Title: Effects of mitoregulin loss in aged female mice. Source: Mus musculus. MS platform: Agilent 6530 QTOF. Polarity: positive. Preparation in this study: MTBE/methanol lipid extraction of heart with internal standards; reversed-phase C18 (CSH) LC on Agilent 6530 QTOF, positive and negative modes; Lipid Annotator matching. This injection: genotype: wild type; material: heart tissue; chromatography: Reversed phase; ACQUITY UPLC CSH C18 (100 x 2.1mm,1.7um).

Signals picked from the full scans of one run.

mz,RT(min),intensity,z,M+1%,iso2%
427.421,3.81,1.9e3,-,-,-
405.779,3.81,1.7e3,-,-,-
282.279,3.82,1.7e4,-,-,-
700.406,3.82,6.4e3,1,45,-
392.294,3.82,5.6e3,1,34,-
370.364,3.82,2.9e3,-,-,-
739.464,3.82,2.5e3,-,-,-
395.360,3.82,2.3e3,-,-,-
385.270,3.82,1.7e3,-,-,-
336.326,3.83,2.0e4,1,29,8
317.145,3.83,3.0e3,-,-,-
729.647,3.83,2.5e3,1,48,-
360.346,3.83,2.3e3,-,-,-
758.793,3.83,2.3e3,-,-,-
132.078,3.83,2.3e3,-,-,-
303.130,3.83,2.0e3,-,-,-
331.162,3.83,1.6e3,-,-,-
212.200,3.84,4.8e3,-,-,-
405.277,3.84,3.1e3,-,-,-
634.423,3.85,5.5e3,-,-,-
263.180,3.85,2.9e3,-,-,-
805.972,3.85,2.3e3,2,95,-
541.040,3.85,1.7e3,-,-,-
351.253,3.85,1.6e3,-,-,-
588.379,3.87,2.3e3,-,-,-
729.483,3.87,1.9e3,-,-,-
358.367,3.88,4.3e3,-,-,-
140.069,3.88,2.5e3,-,-,-
814.498,3.88,1.8e3,-,-,-
364.354,3.88,1.6e3,-,-,-
353.267,3.89,1.8e4,-,-,-
331.285,3.89,1.6e4,1,22,-
683.543,3.89,1.2e4,1,40,15
348.310,3.89,8.4e3,-,-,-
510.392,3.89,6.0e3,-,-,-
313.274,3.89,3.5e3,-,-,-
467.336,3.89,2.7e3,-,-,-
691.529,3.89,2.7e3,1,44,-
394.290,3.89,2.5e3,-,-,-
951.130,3.89,2.2e3,2,116,-
363.258,3.89,1.8e3,-,-,-
611.386,3.89,1.7e3,-,-,-
238.099,3.90,3.0e3,-,-,-
462.386,3.90,1.7e3,-,-,-
388.317,3.90,1.7e3,-,-,-
531.278,3.91,1.5e4,1,38,-
437.194,3.91,1.1e4,1,27,-
330.336,3.91,3.5e3,-,-,-
415.339,3.91,2.7e3,-,-,-
488.307,3.91,2.1e3,-,-,-
554.259,3.91,1.9e3,-,-,-
620.083,3.91,1.7e3,3,86,-
768.508,3.91,1.6e3,-,-,-
538.387,3.93,1.1e4,1,31,-
422.397,3.93,3.7e3,-,-,-
767.492,3.93,3.6e3,-,-,-
380.351,3.93,2.8e3,-,-,-
437.327,3.93,2.8e3,-,-,-
405.281,3.93,2.7e3,-,-,-
576.348,3.93,1.8e3,1,42,-
881.561,3.93,1.7e3,-,-,-
729.485,3.94,2.2e3,-,-,-
599.391,3.94,1.9e3,-,-,-
402.338,3.94,1.8e3,-,-,-
487.351,3.94,1.8e3,-,-,-
432.239,3.95,2.1e4,-,-,-
553.256,3.95,4.8e3,-,-,-
549.355,3.95,2.8e3,1,55,-
644.091,3.95,1.9e3,3,82,-
942.583,3.95,1.9e3,1,71,63
517.339,3.95,1.7e3,-,-,-
597.388,3.95,1.6e3,-,-,-
509.345,3.96,2.5e4,-,-,-
504.388,3.96,8.6e3,-,-,-
510.355,3.96,7.8e3,-,-,-
505.385,3.96,3.0e3,-,-,-
725.467,3.96,2.8e3,-,-,-
471.796,3.96,2.0e3,-,-,-
446.305,3.96,1.6e3,-,-,-
634.758,3.97,5.9e3,-,-,-
549.353,3.97,3.6e3,1,43,-
575.373,3.97,2.8e3,2,102,-
728.817,3.97,2.3e3,-,-,-
514.320,3.97,2.2e3,-,-,-
308.295,3.98,1.4e4,1,24,-
767.162,3.98,4.2e3,1,20,-
221.111,3.98,3.4e3,-,-,-
554.176,3.98,2.8e3,1,52,-
682.441,3.98,2.2e3,3,68,-
880.556,3.98,2.2e3,-,-,-
239.219,3.98,1.9e3,-,-,-
554.369,3.98,1.7e3,3,89,-
256.226,4.00,1.1e4,1,18,-
416.216,4.00,5.8e3,-,-,-
575.624,4.00,3.6e3,-,-,-
254.212,4.00,2.7e3,-,-,-
261.131,4.00,2.5e3,-,-,-
541.048,4.00,1.9e3,-,-,-
643.756,4.00,1.8e3,-,-,-
385.268,4.00,1.6e3,-,-,-
583.380,4.01,4.2e3,-,-,-
729.151,4.01,2.8e3,-,-,-
441.789,4.01,2.6e3,-,-,-
553.366,4.01,2.1e3,-,-,-
822.512,4.02,3.1e3,-,-,-
766.827,4.02,3.0e3,-,-,-
587.708,4.02,2.7e3,3,100,-
881.057,4.02,2.5e3,-,-,-
459.415,4.03,2.1e4,1,30,-
193.158,4.03,1.9e4,-,-,-
208.169,4.03,1.8e4,-,-,-
209.159,4.03,1.5e4,-,-,-
777.653,4.03,1.4e4,1,49,13
175.147,4.03,1.4e4,1,14,-
221.174,4.03,1.2e4,-,-,-
386.326,4.03,1.2e4,1,25,-
198.185,4.03,9.7e3,1,20,-
368.315,4.03,9.5e3,1,27,-
191.143,4.03,9.0e3,-,-,-
173.132,4.03,8.4e3,1,21,-
430.365,4.03,6.9e3,-,-,-
445.394,4.03,6.5e3,1,30,-
392.334,4.03,5.5e3,1,32,-
486.434,4.03,5.3e3,-,-,-
629.508,4.03,5.2e3,-,-,-
109.101,4.03,4.4e3,-,-,-
210.179,4.03,4.3e3,-,-,-
163.147,4.03,3.7e3,-,-,-
406.295,4.03,3.7e3,1,40,-
249.170,4.03,3.3e3,-,-,-
444.380,4.03,3.2e3,-,-,-
242.175,4.03,2.9e3,-,-,-
194.158,4.03,2.8e3,-,-,-
181.158,4.03,2.6e3,-,-,-
107.085,4.03,2.5e3,-,-,-
823.533,4.03,2.4e3,-,-,-
526.863,4.03,2.2e3,-,-,-
286.238,4.03,2.1e3,-,-,-
476.432,4.03,1.8e3,-,-,-
385.277,4.03,1.7e3,-,-,-
214.180,4.03,1.7e3,-,-,-
151.145,4.03,1.7e3,-,-,-
149.131,4.03,1.6e3,-,-,-
485.321,4.04,3.6e3,-,-,-
147.116,4.04,1.7e3,-,-,-
518.369,4.06,2.1e4,1,32,8
521.291,4.06,1.6e4,1,31,-
523.308,4.06,1.6e4,-,-,-
466.425,4.06,1.5e4,1,33,10
710.779,4.06,1.3e4,3,65,-
333.236,4.06,7.6e3,1,27,-
588.439,4.06,5.0e3,-,-,-
533.086,4.06,4.8e3,2,82,-
547.115,4.06,3.1e3,-,-,-
1065.162,4.06,3.1e3,2,145,-
602.460,4.06,2.9e3,-,-,-
546.865,4.06,2.5e3,-,-,-
262.147,4.06,2.0e3,-,-,-
533.337,4.07,6.3e3,2,37,-
476.321,4.07,4.2e3,-,-,-
711.785,4.07,1.8e3,-,-,-
495.332,4.07,1.7e3,-,-,-
434.276,4.07,1.7e3,-,-,-
1050.656,4.08,1.1e4,1,68,24
1072.637,4.08,5.7e3,1,62,23
687.447,4.08,1.7e3,-,-,-
609.275,4.09,1.4e4,1,31,-
553.212,4.09,1.4e4,1,25,-
687.320,4.09,1.3e4,1,45,-
665.336,4.09,8.2e3,1,42,-
981.472,4.09,5.3e3,1,54,-
967.457,4.09,5.0e3,1,49,-
738.431,4.09,5.0e3,-,-,-
764.443,4.09,3.6e3,1,57,-
739.452,4.09,3.2e3,-,-,-
405.282,4.09,2.3e3,-,-,-
995.492,4.09,2.3e3,-,-,-
889.542,4.09,1.7e3,-,-,-
703.292,4.10,3.5e3,-,-,-
261.135,4.10,2.9e3,-,-,-
486.449,4.12,2.2e4,-,-,-
256.227,4.12,1.3e4,-,-,-
465.316,4.12,5.7e3,1,31,16
254.212,4.12,4.9e3,-,-,-
460.274,4.12,3.2e3,-,-,-
483.240,4.12,1.8e3,-,-,-
239.219,4.12,1.7e3,-,-,-
272.225,4.13,5.1e3,-,-,-
527.477,4.13,2.7e3,-,-,-
384.786,4.13,2.6e3,-,-,-
525.497,4.14,1.7e3,-,-,-
485.434,4.15,2.2e4,-,-,-
173.132,4.15,1.0e4,1,16,-
163.148,4.15,8.0e3,-,-,-
326.304,4.15,4.5e3,1,27,-
641.863,4.15,3.8e3,2,78,-
234.203,4.15,3.8e3,-,-,-
192.145,4.15,2.6e3,-,-,-
107.085,4.15,2.3e3,-,-,-
341.319,4.15,2.0e3,-,-,-
